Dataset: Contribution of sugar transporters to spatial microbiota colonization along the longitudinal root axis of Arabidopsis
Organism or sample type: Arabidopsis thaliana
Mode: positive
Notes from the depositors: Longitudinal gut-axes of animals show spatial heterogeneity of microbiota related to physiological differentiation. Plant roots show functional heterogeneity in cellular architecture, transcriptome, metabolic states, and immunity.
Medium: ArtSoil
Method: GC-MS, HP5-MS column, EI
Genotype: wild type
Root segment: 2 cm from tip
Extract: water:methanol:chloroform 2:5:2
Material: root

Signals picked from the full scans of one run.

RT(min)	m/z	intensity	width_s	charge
5.85	281.080	3.2e3	1	-
5.85	132.040	3.1e3	3	-
5.85	211.032	3.0e3	1	-
5.85	248.021	2.8e3	1	-
5.85	119.042	2.5e3	2	-
5.85	203.047	2.2e3	1	-
5.85	162.979	2.2e3	1	-
5.85	264.052	2.1e3	1	-
5.86	133.037	6.0e3	1	-
5.86	249.024	2.1e3	2	-
5.86	105.025	2.0e3	18	-
5.87	154.040	4.3e3	1	-
5.90	132.058	2.9e3	11	-
5.92	98.064	1.9e3	2	-
5.93	83.053	2.7e3	1	-
5.97	174.067	9.3e3	1	1
5.97	74.021	3.2e3	1	-
5.97	295.118	4.5e3	2	1
5.97	209.039	3.1e3	3	1
5.97	89.046	2.9e3	2	-
5.98	117.031	1.8e3	2	-
6.01	133.047	3.0e3	3	-
6.01	166.088	1.8e3	1	-
6.02	151.064	7.1e3	2	-
6.02	70.080	1.9e3	2	-
6.02	71.089	5.0e3	1	-
6.02	85.105	2.9e3	1	-
6.05	133.022	1.2e4	1	-
6.05	211.031	5.8e3	1	-
6.05	119.041	3.7e3	2	-
6.05	205.063	3.5e3	1	-
6.05	175.015	2.6e3	2	-
6.05	85.051	1.9e3	1	-
6.05	263.054	1.3e4	1	-
6.05	189.031	1.2e4	1	-
6.05	133.051	7.9e3	1	-
6.05	176.997	7.3e3	2	-
6.05	265.064	7.1e3	2	1
6.05	117.026	6.5e3	2	-
6.05	162.979	4.2e3	1	-
